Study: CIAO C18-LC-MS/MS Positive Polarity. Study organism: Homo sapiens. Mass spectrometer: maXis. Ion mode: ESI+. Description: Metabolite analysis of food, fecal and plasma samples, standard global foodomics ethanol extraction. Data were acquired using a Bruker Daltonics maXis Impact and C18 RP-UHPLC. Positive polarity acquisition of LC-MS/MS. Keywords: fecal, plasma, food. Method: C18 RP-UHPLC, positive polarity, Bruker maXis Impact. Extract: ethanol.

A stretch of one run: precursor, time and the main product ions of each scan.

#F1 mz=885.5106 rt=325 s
593.334[100]; 885.510[98]; 468.250[83]; 343.167[66]; 883.493[46]; 760.425[41]; 594.339[35]; 344.170[27]; 469.252[22]; 761.430[22]

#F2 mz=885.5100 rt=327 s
885.508[100]; 593.335[87]; 468.250[67]; 883.491[56]; 343.165[55]; 594.336[36]; 760.431[35]; 466.234[31]; 882.485[30]; 469.250[21]

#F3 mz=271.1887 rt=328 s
271.189[100]; 121.103[11]; 123.080[11]; 109.102[10]; 157.019[9]; 79.055[8]; 125.095[8]; 95.088[8]; 105.069[8]; 133.101[8]

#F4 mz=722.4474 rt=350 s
430.271[100]; 180.102[73]; 305.186[52]; 431.273[33]; 303.172[29]; 197.081[10]; 293.184[9]; 306.188[9]; 168.102[7]; 211.097[7]

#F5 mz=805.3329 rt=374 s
776.317[100]; 748.321[46]; 777.321[37]; 369.085[35]; 662.285[32]; 749.328[30]; 716.294[28]; 663.289[22]; 754.334[14]; 550.129[13]

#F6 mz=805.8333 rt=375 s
776.315[100]; 777.320[48]; 748.321[47]; 369.084[40]; 749.328[33]; 662.285[32]; 716.297[30]; 663.291[25]; 383.089[19]; 384.095[16]

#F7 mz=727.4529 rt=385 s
223.149[100]; 197.133[86]; 600.353[72]; 265.160[49]; 283.168[45]; 247.149[42]; 168.102[40]; 293.187[39]; 157.100[33]; 601.353[30]

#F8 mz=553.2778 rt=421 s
553.280[100]; 123.042[30]; 452.232[30]; 379.161[26]; 237.107[26]; 295.117[25]; 309.133[22]; 307.151[19]; 123.080[19]; 181.083[18]

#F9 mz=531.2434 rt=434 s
531.244[100]; 529.230[90]; 461.201[19]; 239.181[11]; 197.078[7]; 257.189[6]; 123.042[6]; 209.080[5]; 123.082[5]; 147.117[4]

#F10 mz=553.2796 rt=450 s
553.282[100]; 509.255[12]; 123.042[9]; 525.280[6]; 237.110[5]; 123.081[5]; 137.057[5]; 197.079[5]; 309.128[4]; 195.100[4]

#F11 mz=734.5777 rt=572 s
524.504[100]; 542.517[42]; 525.508[36]; 506.495[23]; 543.521[20]; 270.281[18]; 197.078[15]; 252.268[13]; 181.084[11]; 329.159[10]

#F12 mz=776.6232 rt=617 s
566.551[100]; 584.561[79]; 567.556[42]; 298.311[31]; 585.565[29]; 548.542[21]; 564.534[17]; 197.080[14]; 211.093[14]; 255.122[14]

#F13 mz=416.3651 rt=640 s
151.076[100]; 416.365[35]; 150.068[27]; 191.107[24]; 152.081[13]; 177.091[8]; 123.080[5]; 163.075[4]; 192.110[4]; 205.122[3]

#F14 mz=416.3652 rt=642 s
151.076[100]; 416.365[29]; 150.068[28]; 191.107[23]; 152.081[15]; 177.091[7]; 123.081[5]; 122.073[3]; 164.083[3]; 192.111[3]

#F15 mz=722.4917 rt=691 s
551.329[100]; 495.266[92]; 607.391[88]; 663.453[60]; 608.395[40]; 552.332[39]; 496.270[28]; 664.455[28]; 439.204[18]; 685.437[18]

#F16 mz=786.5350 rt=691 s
124.088[100]; 607.392[45]; 551.330[43]; 663.455[42]; 495.267[33]; 664.457[20]; 552.336[19]; 608.397[19]; 496.269[10]; 125.091[9]

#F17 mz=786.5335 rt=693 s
124.087[100]; 607.392[48]; 551.329[43]; 663.453[42]; 495.266[34]; 664.456[20]; 608.393[20]; 552.333[15]; 496.273[12]; 125.091[8]

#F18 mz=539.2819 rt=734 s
282.280[100]; 123.042[64]; 181.085[60]; 295.152[32]; 223.094[29]; 193.084[27]; 279.120[26]; 235.133[24]; 255.120[23]; 537.273[23]

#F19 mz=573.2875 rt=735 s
329.158[100]; 181.083[98]; 123.042[97]; 255.121[69]; 197.079[46]; 313.161[44]; 195.100[39]; 137.058[38]; 311.143[38]; 209.080[35]

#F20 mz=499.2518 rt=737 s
123.042[100]; 181.084[81]; 255.122[76]; 193.085[56]; 209.082[53]; 237.109[52]; 195.100[45]; 295.150[42]; 137.058[41]; 235.133[38]

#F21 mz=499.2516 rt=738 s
181.084[100]; 123.043[96]; 255.121[59]; 223.095[56]; 209.079[53]; 237.109[46]; 197.079[40]; 137.057[36]; 193.084[33]; 183.063[31]

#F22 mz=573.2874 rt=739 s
329.157[100]; 123.043[77]; 255.119[65]; 181.085[59]; 197.079[58]; 313.163[48]; 195.099[42]; 183.064[40]; 237.109[37]; 209.078[35]

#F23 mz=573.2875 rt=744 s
329.158[100]; 181.084[80]; 123.042[65]; 137.058[55]; 255.120[47]; 209.080[44]; 313.162[39]; 197.080[39]; 235.130[33]; 195.100[33]

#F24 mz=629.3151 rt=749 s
329.158[100]; 123.042[61]; 255.122[46]; 313.163[43]; 181.085[41]; 197.078[37]; 137.058[30]; 209.080[28]; 311.148[27]; 237.109[25]

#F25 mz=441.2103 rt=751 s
123.042[100]; 255.121[86]; 209.079[79]; 181.083[78]; 237.110[68]; 183.063[59]; 137.058[57]; 193.085[51]; 267.119[43]; 179.070[42]

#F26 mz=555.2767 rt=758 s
123.043[100]; 181.084[85]; 237.112[75]; 209.078[60]; 251.125[53]; 223.094[52]; 195.100[52]; 295.153[52]; 193.084[47]; 235.133[47]

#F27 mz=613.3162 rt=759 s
123.043[100]; 329.158[88]; 181.083[77]; 255.121[62]; 313.161[57]; 341.157[50]; 311.147[45]; 209.078[45]; 237.112[44]; 325.163[42]

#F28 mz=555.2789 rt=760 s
123.043[100]; 181.084[88]; 137.059[60]; 255.120[48]; 223.094[44]; 209.080[44]; 237.111[43]; 197.080[42]; 313.164[41]; 251.126[37]

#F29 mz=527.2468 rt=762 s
123.043[100]; 181.084[80]; 223.094[63]; 209.079[63]; 197.079[44]; 255.120[44]; 195.100[40]; 237.109[38]; 267.124[38]; 193.083[37]

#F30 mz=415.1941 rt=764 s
209.079[100]; 123.042[61]; 255.119[57]; 223.094[34]; 267.120[29]; 137.059[23]; 283.116[23]; 197.081[19]; 183.063[19]; 138.064[18]

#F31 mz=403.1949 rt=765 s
255.121[100]; 123.042[53]; 197.078[52]; 183.063[31]; 137.058[28]; 181.083[26]; 256.121[19]; 211.095[18]; 138.067[16]; 329.157[16]

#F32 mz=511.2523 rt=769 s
123.043[100]; 181.085[63]; 209.081[59]; 267.120[58]; 237.110[50]; 193.084[47]; 255.121[39]; 195.098[39]; 223.095[39]; 221.114[37]

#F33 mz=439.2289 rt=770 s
123.042[100]; 209.079[57]; 193.085[50]; 255.119[39]; 437.213[37]; 237.111[33]; 163.074[33]; 195.099[32]; 267.122[30]; 439.230[29]

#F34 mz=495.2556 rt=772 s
123.042[100]; 181.085[64]; 137.057[46]; 209.080[43]; 235.131[40]; 251.090[40]; 193.085[38]; 121.064[36]; 223.096[36]; 493.239[34]

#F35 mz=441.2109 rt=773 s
123.043[100]; 209.080[67]; 255.121[64]; 237.109[54]; 195.099[50]; 223.095[47]; 193.085[45]; 137.058[41]; 251.126[40]; 181.085[39]

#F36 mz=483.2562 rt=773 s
123.043[100]; 237.112[99]; 209.079[68]; 181.084[65]; 223.095[52]; 483.254[49]; 351.180[45]; 137.057[43]; 235.130[43]; 295.153[42]

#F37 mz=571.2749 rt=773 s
123.042[100]; 329.158[71]; 181.083[64]; 255.119[59]; 137.058[56]; 197.078[52]; 195.100[39]; 209.080[38]; 267.122[36]; 313.164[35]

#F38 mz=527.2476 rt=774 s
123.043[100]; 209.079[64]; 267.121[59]; 181.085[47]; 223.093[44]; 237.111[41]; 137.058[36]; 329.159[36]; 193.082[34]; 195.100[33]

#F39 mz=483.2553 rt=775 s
237.110[100]; 123.042[99]; 181.083[79]; 209.078[68]; 221.115[62]; 223.094[60]; 235.132[53]; 483.256[53]; 179.068[46]; 277.143[46]

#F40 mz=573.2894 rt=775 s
329.158[100]; 123.042[96]; 181.084[79]; 255.121[66]; 313.164[55]; 209.080[54]; 195.101[54]; 197.079[45]; 237.109[42]; 137.058[40]

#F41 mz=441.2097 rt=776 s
123.043[100]; 255.121[72]; 181.084[56]; 237.112[49]; 209.079[49]; 197.080[40]; 251.126[40]; 177.089[36]; 137.058[33]; 235.132[31]

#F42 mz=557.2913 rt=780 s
123.042[100]; 181.083[97]; 137.058[60]; 255.122[58]; 237.110[56]; 197.078[56]; 195.100[56]; 209.079[53]; 313.163[52]; 295.151[48]

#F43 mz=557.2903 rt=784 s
123.042[100]; 181.084[82]; 237.110[58]; 195.100[58]; 255.121[54]; 137.057[48]; 197.079[47]; 209.079[44]; 295.152[42]; 557.296[40]

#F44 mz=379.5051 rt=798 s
115.960[100]; 133.971[20]; 172.989[19]; 353.957[18]; 123.082[15]; 311.949[15]; 139.009[15]; 355.953[15]; 269.934[13]; 190.999[11]
